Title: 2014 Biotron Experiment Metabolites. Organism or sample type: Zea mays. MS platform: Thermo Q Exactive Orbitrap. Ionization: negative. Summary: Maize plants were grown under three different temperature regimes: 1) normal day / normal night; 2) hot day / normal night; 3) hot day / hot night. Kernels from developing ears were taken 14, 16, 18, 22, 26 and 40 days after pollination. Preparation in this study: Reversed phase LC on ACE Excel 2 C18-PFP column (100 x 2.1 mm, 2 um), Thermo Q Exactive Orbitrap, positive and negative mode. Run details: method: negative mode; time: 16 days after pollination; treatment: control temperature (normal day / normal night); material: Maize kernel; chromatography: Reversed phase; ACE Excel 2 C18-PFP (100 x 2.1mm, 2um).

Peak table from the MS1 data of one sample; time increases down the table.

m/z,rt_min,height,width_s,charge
223.1334,13.31,2.4e4,5,-
371.2437,13.32,3.6e4,4,-
457.2828,13.32,2.4e4,4,-
836.2809,13.33,6.9e4,9,1
239.0675,13.33,3.2e4,6,-
554.3037,13.35,2.3e5,7,1
279.1629,13.35,1.9e5,7,1
277.1805,13.35,7.5e4,5,1
616.2998,13.35,6.2e4,8,1
796.5126,13.35,4.9e4,4,1
413.1564,13.35,3.4e4,6,-
313.1625,13.35,2.9e4,10,-
864.4993,13.35,2.5e4,4,-
345.1682,13.35,2.2e4,4,-
768.2891,13.36,1.7e5,8,1
504.3065,13.36,1.3e5,7,1
622.2867,13.36,7.3e4,8,1
227.0771,13.36,6.0e4,376,-
690.2791,13.36,3.7e4,8,1
684.2903,13.36,3.3e4,7,-
356.2446,13.36,3.2e4,6,-
904.2627,13.36,2.8e4,8,-
313.2373,13.37,2.7e5,9,1
421.1861,13.37,1.2e5,6,1
520.2642,13.37,6.6e4,4,1
694.2875,13.37,3.1e4,7,1
872.5351,13.37,2.4e4,3,-
564.2582,13.38,5.9e4,7,-
381.2246,13.38,4.8e4,7,1
834.5171,13.38,3.8e4,24,-
489.1738,13.38,2.7e4,5,-
308.0750,13.40,5.8e4,5,-
262.0699,13.40,4.3e4,5,-
389.1724,13.40,4.0e4,4,-
92.0066,13.41,2.1e5,43,-
699.3826,13.41,9.5e4,5,-
271.2283,13.42,6.4e4,10,-
111.0087,13.42,3.0e4,7,-
211.1334,13.46,3.3e4,5,-
112.9984,13.47,3.3e5,35,-
